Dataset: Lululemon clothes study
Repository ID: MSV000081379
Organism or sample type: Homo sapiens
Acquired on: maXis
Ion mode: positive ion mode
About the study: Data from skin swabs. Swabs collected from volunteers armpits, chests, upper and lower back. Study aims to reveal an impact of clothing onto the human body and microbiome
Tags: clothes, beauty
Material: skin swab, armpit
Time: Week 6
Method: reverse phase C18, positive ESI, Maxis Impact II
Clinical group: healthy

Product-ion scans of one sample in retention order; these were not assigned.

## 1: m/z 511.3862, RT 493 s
{"msms": [[97.1013, 18], [99.0815, 21], [114.9586, 21], [115.1112, 51], [116.1115, 21], [117.0800, 19], [117.0926, 100], [117.1425, 24], [173.1527, 83], [174.1586, 38], [175.1301, 39], [175.1837, 17], [197.1118, 15], [214.1541, 15], [231.1878, 15], [232.2033, 19], [233.1763, 34], [249.2026, 19], [252.2809, 30], [252.8759, 19], [254.2998, 17], [289.2231, 17], [291.2093, 19], [307.2406, 15], [309.2309, 17], [311.2121, 17], [331.2120, 18], [371.2456, 26], [387.2680, 27], [388.2824, 20], [408.2919, 21], [430.2740, 17], [445.3280, 17], [483.3015, 15], [509.3507, 15], [509.3919, 15]]}

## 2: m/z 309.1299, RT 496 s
{"msms": [[162.9052, 16], [162.9281, 19], [240.9081, 16], [241.1029, 16], [252.8731, 16], [267.2465, 11], [272.8722, 22], [281.0682, 16], [290.8848, 21], [309.1324, 100]]}

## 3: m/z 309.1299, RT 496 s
{"msms": [[109.1038, 18], [144.0194, 16], [219.8665, 13], [251.0936, 8], [255.8622, 16], [267.8853, 15], [309.1317, 100]]}

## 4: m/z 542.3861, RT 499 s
{"msms": [[81.0311, 45], [97.0975, 16], [99.0400, 17], [99.0816, 22], [101.0979, 20], [115.1120, 97], [117.0920, 24], [162.9102, 17], [173.1519, 100], [174.1567, 17], [175.1349, 19], [214.1515, 21], [215.1376, 18], [231.1945, 34], [232.1914, 17], [233.1729, 40], [243.1667, 18], [247.0985, 21], [251.1785, 16], [272.7044, 25], [273.1748, 20], [291.2245, 16], [307.2489, 17], [347.2809, 16], [348.2726, 18], [367.2746, 17], [405.3362, 22], [420.7846, 18], [427.3091, 17], [429.2420, 21], [429.2709, 24], [429.3286, 27], [443.2968, 17], [465.3254, 18], [507.4931, 19], [539.3276, 25]]}

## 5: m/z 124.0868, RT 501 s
{"msms": [[120.3827, 15], [124.0873, 100]]}

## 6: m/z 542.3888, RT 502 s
{"msms": [[81.0309, 33], [99.0405, 10], [99.0815, 7], [101.0974, 15], [115.1123, 68], [116.1132, 11], [117.0920, 63], [135.1017, 7], [173.1533, 100], [174.1543, 11], [174.1835, 8], [175.1324, 26], [185.1324, 14], [191.1675, 21], [214.1593, 12], [231.1963, 33], [232.1968, 13], [233.1764, 14], [256.1674, 7], [272.6974, 7], [291.2126, 14], [305.2516, 7], [309.2134, 7], [344.7800, 8], [349.2598, 7], [356.7822, 7], [369.2651, 8], [371.2433, 11], [387.3020, 8], [427.3066, 16], [429.2829, 10], [429.3199, 10], [472.7387, 7], [486.3447, 8], [487.3314, 12], [502.3061, 7]]}

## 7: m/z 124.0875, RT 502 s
{"msms": [[123.1007, 20], [124.0327, 16], [124.0859, 100], [124.1081, 16]]}

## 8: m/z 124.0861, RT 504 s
{"msms": [[107.0582, 19], [124.0858, 100]]}

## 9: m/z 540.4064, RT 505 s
{"msms": [[82.0333, 16], [101.0957, 15], [115.0698, 13], [115.1136, 100], [117.0918, 67], [135.1039, 13], [166.1210, 19], [173.1518, 72], [174.1494, 17], [175.1128, 13], [175.1367, 13], [176.1368, 15], [185.1337, 35], [191.1638, 15], [197.1149, 17], [214.1533, 17], [231.1608, 13], [231.1935, 36], [233.1819, 24], [234.1803, 14], [273.2012, 13], [282.2714, 17], [284.2925, 13], [289.2445, 13], [291.1973, 13], [298.7802, 15], [307.2489, 26], [349.2619, 15], [369.2620, 17], [371.2354, 17], [385.2516, 13], [405.3122, 18], [429.2933, 15], [485.3665, 13], [538.4354, 14], [538.4908, 13]]}

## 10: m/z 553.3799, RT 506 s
{"msms": [[115.1103, 11], [117.0903, 9], [173.1530, 17], [174.1570, 8], [175.1347, 11], [218.0036, 8], [232.1730, 8], [233.1754, 12], [251.1814, 8], [272.1913, 12], [301.7372, 14], [313.1898, 8], [346.7983, 10], [347.2620, 9], [369.2615, 8], [385.2472, 8], [427.1687, 9], [429.3612, 8], [487.3071, 8], [503.3914, 9], [516.3192, 9], [523.0928, 8], [549.9139, 9], [551.6025, 8], [551.6478, 9], [553.3828, 100]]}

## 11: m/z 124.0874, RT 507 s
{"msms": [[123.0909, 23], [123.9573, 15], [124.0371, 32], [124.0867, 100], [124.1148, 21]]}

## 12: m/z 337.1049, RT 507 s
{"msms": [[184.8878, 12], [219.0486, 20], [319.2920, 18], [321.3272, 22], [335.1596, 13], [337.1036, 100]]}

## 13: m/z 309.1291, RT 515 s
{"msms": [[82.9484, 21], [96.0914, 20], [175.1336, 23], [184.8933, 13], [257.8819, 13], [282.8367, 11], [290.8810, 21], [309.1315, 100]]}

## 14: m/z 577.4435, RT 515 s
{"msms": [[99.0815, 16], [101.0697, 15], [115.1110, 55], [117.0898, 23], [159.1347, 17], [173.1547, 100], [174.1546, 14], [195.0928, 13], [214.1548, 27], [231.1902, 14], [233.1755, 17], [234.1739, 14], [243.1726, 25], [249.1937, 17], [269.7261, 13], [270.2169, 19], [272.7073, 32], [289.2336, 14], [291.1969, 11], [301.2185, 36], [310.2263, 13], [311.2233, 11], [330.2342, 14], [429.2939, 11], [533.6671, 14], [571.4062, 27], [571.9773, 13]]}

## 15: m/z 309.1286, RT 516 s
{"msms": [[158.9667, 6], [160.9236, 7], [163.9082, 6], [258.8618, 5], [269.2852, 9], [285.0183, 10], [288.1740, 5], [291.0955, 3], [291.3537, 6], [293.2502, 9], [305.8996, 5], [307.1931, 11], [309.1317, 100]]}

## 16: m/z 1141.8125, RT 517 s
{"msms": [[102.0855, 12], [115.1126, 14], [163.0501, 15], [190.8990, 14], [203.8483, 7], [268.8213, 11], [361.3905, 3], [386.1747, 6], [445.2783, 5], [504.5992, 14], [544.6455, 6], [546.6458, 6], [639.0041, 6], [718.1074, 5], [794.5168, 5], [804.3254, 10], [809.5639, 5], [890.8235, 8], [969.6579, 8], [992.8389, 5], [1002.7466, 6], [1007.7410, 7], [1010.3790, 8], [1074.7048, 9], [1096.1923, 6], [1135.7479, 5], [1136.2782, 7], [1137.8615, 7], [1138.8440, 5], [1139.2405, 5], [1139.4960, 7], [1139.7954, 10], [1140.1078, 7], [1141.8160, 100]]}

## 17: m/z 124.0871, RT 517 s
{"msms": [[93.0607, 3], [124.0881, 100]]}

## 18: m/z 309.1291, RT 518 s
{"msms": [[107.8654, 6], [109.1432, 18], [148.0502, 19], [171.0181, 21], [192.1089, 20], [243.9439, 15], [275.2328, 18], [281.8735, 20], [309.1270, 100]]}

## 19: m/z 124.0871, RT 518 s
{"msms": [[123.0930, 14], [123.9664, 19], [124.0359, 17], [124.0865, 100], [124.1372, 20]]}

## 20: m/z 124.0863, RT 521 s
{"msms": [[123.0743, 7], [123.0940, 23], [124.0386, 18], [124.0891, 100]]}

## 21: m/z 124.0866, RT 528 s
{"msms": [[83.0555, 5], [124.0879, 100]]}

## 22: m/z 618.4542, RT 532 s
{"msms": [[101.0818, 16], [103.0777, 11], [115.0591, 13], [115.1132, 59], [117.0907, 100], [118.0973, 19], [118.8624, 11], [135.0968, 11], [139.1121, 16], [161.1180, 16], [164.9218, 13], [165.9207, 13], [173.0972, 14], [173.1565, 28], [174.1482, 22], [175.1331, 29], [217.1753, 14], [231.2043, 17], [232.1973, 10], [233.1772, 15], [234.1801, 12], [259.2398, 11], [291.2141, 13], [308.8145, 12], [327.9548, 11], [349.2691, 15], [368.0992, 10], [372.2450, 13], [407.2989, 10], [407.3351, 9], [408.3003, 11], [425.3105, 9], [483.4201, 21], [559.5012, 10], [559.5341, 13], [581.4036, 14]]}

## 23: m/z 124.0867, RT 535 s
{"msms": [[83.1136, 6], [124.0872, 100]]}

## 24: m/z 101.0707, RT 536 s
{"msms": [[85.0125, 30], [101.0706, 100]]}

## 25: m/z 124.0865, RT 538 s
{"msms": [[123.0896, 11], [123.8818, 3], [123.9705, 6], [124.0380, 7], [124.0870, 100], [124.1613, 7]]}

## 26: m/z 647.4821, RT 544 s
{"msms": [[82.9357, 15], [87.0479, 17], [115.0753, 32], [115.1114, 31], [116.1145, 16], [117.0891, 31], [119.0991, 24], [135.0712, 14], [159.1321, 18], [173.1154, 15], [173.1541, 100], [174.1545, 17], [175.1328, 76], [176.1153, 19], [176.1360, 18], [191.1518, 20], [221.0219, 13], [231.1964, 36], [233.1724, 24], [250.2478, 12], [252.1638, 23], [291.2138, 19], [295.2651, 16], [297.1605, 14], [309.1958, 14], [309.2203, 13], [316.8662, 13], [337.1386, 18], [362.2004, 13], [366.1337, 13], [367.2656, 12], [407.2962, 13], [410.7582, 18], [454.7275, 18], [465.3375, 15], [467.3544, 15]]}

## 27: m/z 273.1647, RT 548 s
{"msms": [[185.8888, 18], [217.0347, 12], [227.1275, 20], [273.1670, 100]]}

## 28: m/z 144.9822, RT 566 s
{"msms": [[103.9562, 18], [121.9667, 100], [136.5475, 8], [144.9810, 67]]}

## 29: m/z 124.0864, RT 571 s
{"msms": [[123.0930, 18], [123.9645, 6], [124.0331, 5], [124.0509, 4], [124.0867, 100]]}

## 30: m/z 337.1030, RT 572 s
{"msms": [[133.0836, 9], [164.8988, 8], [190.8988, 7], [256.2664, 8], [296.1387, 12], [318.1547, 10], [319.2639, 12], [335.1017, 6], [335.1782, 8], [335.2621, 7], [335.3460, 8], [337.1034, 100]]}

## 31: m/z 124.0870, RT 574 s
{"msms": [[95.0829, 10], [124.0863, 100]]}

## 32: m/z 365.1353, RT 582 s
{"msms": [[80.9475, 14], [174.0525, 18], [196.8635, 11], [206.8963, 8], [250.1508, 14], [259.0286, 20], [277.1789, 19], [299.0110, 25], [321.8564, 17], [323.1189, 5], [329.0922, 18], [346.9917, 19], [365.1377, 100]]}

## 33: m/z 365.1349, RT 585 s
{"msms": [[80.9454, 15], [90.9743, 10], [196.8655, 19], [198.8584, 19], [226.9556, 26], [257.0825, 4], [296.2305, 21], [297.9777, 9], [298.8618, 13], [304.2185, 4], [309.1253, 19], [363.2922, 13], [365.1349, 100]]}

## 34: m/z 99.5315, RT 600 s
{"msms": [[76.9348, 29], [79.0185, 60], [80.9887, 30], [88.0056, 45], [88.0228, 38], [89.0042, 34], [91.0012, 39], [91.0297, 32], [92.9492, 25], [97.0101, 100], [97.0290, 39]]}
